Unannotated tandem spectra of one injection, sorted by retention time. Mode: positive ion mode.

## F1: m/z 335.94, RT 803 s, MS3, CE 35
m/z	289.9076	201.9213	317.9586	246.0361	227.9044	219.8677
Relative intensity	100	30	30	16	5	5

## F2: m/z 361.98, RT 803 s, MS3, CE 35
m/z	241.0598	344.1886	343.2028	273.1789	333.4745	352.9036	286.8578	286.1330	315.2749
Relative intensity	100	35	17	13	10	7	5	5	5

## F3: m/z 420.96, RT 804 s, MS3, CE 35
m/z	304.9541	359.0243	402.9124	242.9094	286.9413	314.9288	377.0683	333.0554	270.9488	349.0541	244.9279	198.9391	226.9863	330.9276
Relative intensity	100	45	42	29	28	27	25	24	16	12	11	11	8	7

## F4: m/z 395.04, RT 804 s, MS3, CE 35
m/z	348.7852	304.9755	330.9305	202.8769	286.9696	201.8842	304.1159	333.0449	376.9840	261.0386	285.8950	242.9914
Relative intensity	100	47	36	21	14	13	9	8	6	5	4	4

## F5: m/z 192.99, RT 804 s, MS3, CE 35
m/z	175.9894	175.0494	158.0125
Relative intensity	100	21	13

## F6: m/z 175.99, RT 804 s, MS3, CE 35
m/z	157.8936
Relative intensity	100

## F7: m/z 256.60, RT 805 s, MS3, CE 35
m/z	247.5793	238.5526	197.9674	191.0586	90.0171	129.9231	248.1931	198.7953
Relative intensity	100	85	37	27	8	8	6	5

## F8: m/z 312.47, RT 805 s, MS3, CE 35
m/z	304.0439	271.0451	280.8121	267.5514	130.0147	289.2960	272.0123	265.2166	303.0693	252.4969	276.8361	298.8425	144.0765
Relative intensity	100	96	87	75	53	22	17	17	8	7	6	6	4

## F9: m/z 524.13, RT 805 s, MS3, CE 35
m/z	312.0909	330.1625	476.1892	410.1133	506.3444
Relative intensity	100	15	5	5	4

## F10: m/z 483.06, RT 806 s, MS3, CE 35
m/z	396.9841	319.0705	362.8172	422.9758	381.0136	321.1102	393.0834	379.2229	348.9680	438.9624	402.3134	277.1465
Relative intensity	100	46	39	33	26	20	18	12	11	7	6	4

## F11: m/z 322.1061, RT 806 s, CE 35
m/z	193.0195	175.9953	304.1212	233.0966
Relative intensity	100	10	8	4

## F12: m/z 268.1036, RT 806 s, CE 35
m/z	135.9656	250.1125
Relative intensity	100	9

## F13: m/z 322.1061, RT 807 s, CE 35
m/z	193.9691	193.0129	305.1765	176.9807	175.9429	234.1248	158.0145
Relative intensity	100	89	13	10	9	5	4

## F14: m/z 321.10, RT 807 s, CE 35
m/z	312.7583	129.9860	312.1288	303.2817	276.0331	191.0476	197.9368
Relative intensity	100	79	56	15	5	5	4

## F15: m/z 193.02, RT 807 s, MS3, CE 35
m/z	175.9440	174.9976	158.0103
Relative intensity	100	19	11

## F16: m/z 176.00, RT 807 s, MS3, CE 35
m/z	158.0207
Relative intensity	100

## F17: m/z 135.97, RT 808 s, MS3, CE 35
m/z	136.0044
Relative intensity	100

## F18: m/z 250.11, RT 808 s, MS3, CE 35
m/z	208.0778	196.0418	179.0538	178.0325	197.1757
Relative intensity	100	55	20	15	8

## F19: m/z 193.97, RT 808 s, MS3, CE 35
m/z	177.0178	175.9863	158.9879
Relative intensity	100	23	12

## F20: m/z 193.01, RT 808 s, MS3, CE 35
m/z	175.9587	174.9868	157.9273
Relative intensity	100	19	9

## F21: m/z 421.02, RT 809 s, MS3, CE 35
m/z	305.0012	358.8987	333.0295	286.9303	403.0185	242.8631	314.9448	377.0606	270.8772	348.8813	244.9778	198.9416	226.9750	215.0190	331.0503
Relative intensity	100	29	26	26	25	23	21	20	10	8	7	6	5	5	4

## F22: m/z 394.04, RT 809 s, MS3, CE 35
m/z	347.8970	329.9936	303.9041	201.9653	285.9598	331.9683	375.9605	259.9543
Relative intensity	100	68	65	50	22	18	13	5

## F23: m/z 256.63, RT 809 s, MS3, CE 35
m/z	238.6381	247.5126	198.0230	191.1889	243.0282	199.8282	89.9968	130.1863	193.0077
Relative intensity	100	100	28	11	9	8	7	7	4

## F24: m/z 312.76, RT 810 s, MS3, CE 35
m/z	304.1531	271.1599	303.3776	267.6422	272.0599	239.1385	130.0102	281.2515	265.0742	180.9967
Relative intensity	100	64	54	38	31	25	19	15	6	6

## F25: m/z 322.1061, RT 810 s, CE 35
m/z	192.9965	175.9888	304.1353	233.0867
Relative intensity	100	11	7	5

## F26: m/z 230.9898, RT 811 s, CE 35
m/z	213.1862	143.0903	185.1132	142.1362	221.9075	114.9860	127.0526	119.9622	124.0171	116.0126	159.1311	139.0455	157.0724	144.1662
Relative intensity	100	65	31	16	15	12	8	7	6	6	5	5	5	5

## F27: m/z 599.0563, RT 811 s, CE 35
m/z	407.1345	389.0635
Relative intensity	100	4

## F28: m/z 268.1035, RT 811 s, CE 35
m/z	135.9652	250.1381
Relative intensity	100	11

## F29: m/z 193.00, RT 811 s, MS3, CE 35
m/z	176.0330	175.0690	158.0134
Relative intensity	100	22	12

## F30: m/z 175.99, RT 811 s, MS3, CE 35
m/z	158.0121
Relative intensity	100

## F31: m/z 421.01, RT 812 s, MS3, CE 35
m/z	304.9630	402.9279	358.9329	286.9978	242.9166	377.0614	332.9794	314.9877	270.9485	245.0129	348.9508	198.9680
Relative intensity	100	31	27	25	23	22	20	20	12	7	6	6

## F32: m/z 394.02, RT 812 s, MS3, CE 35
m/z	347.9303	303.8452	330.0186	201.9709	331.9453	285.9604	375.9159	259.8255	241.9400
Relative intensity	100	61	60	46	15	14	12	8	5

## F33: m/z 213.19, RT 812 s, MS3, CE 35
m/z	195.0508	196.1360	171.2344	83.8978	184.8650	169.1624	129.9191
Relative intensity	100	39	13	11	9	8	4

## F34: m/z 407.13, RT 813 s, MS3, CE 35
m/z	389.0250	371.0975	301.0596
Relative intensity	100	19	14

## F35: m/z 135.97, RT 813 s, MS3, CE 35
m/z	119.0543
Relative intensity	100

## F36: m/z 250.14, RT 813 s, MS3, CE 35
m/z	208.0877	196.0311	178.7296	178.0253
Relative intensity	100	36	8	6

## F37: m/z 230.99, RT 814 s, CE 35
m/z	212.9920	185.2174	142.9316	183.9907	159.0348	212.1006	142.1674	114.9091	195.1544	125.1152	171.1479	139.1376	89.9557	143.8997	71.0378	126.1118	140.9552
Relative intensity	100	71	52	33	32	23	19	16	16	15	11	9	9	8	7	5	5

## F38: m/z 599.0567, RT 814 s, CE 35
m/z	407.1185	554.3593
Relative intensity	100	5

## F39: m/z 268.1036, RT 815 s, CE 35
m/z	135.9387	250.0709
Relative intensity	100	10

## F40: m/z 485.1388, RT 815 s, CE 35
m/z	323.0380	467.2994	466.4727	304.8961	146.0255
Relative intensity	100	8	8	7	6

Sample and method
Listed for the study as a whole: food metagenome, blank sample
Acquired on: LTQ-FT (Thermo Fisher Scientific)
Sample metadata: food: Tofu; organism: food metagenome
Project: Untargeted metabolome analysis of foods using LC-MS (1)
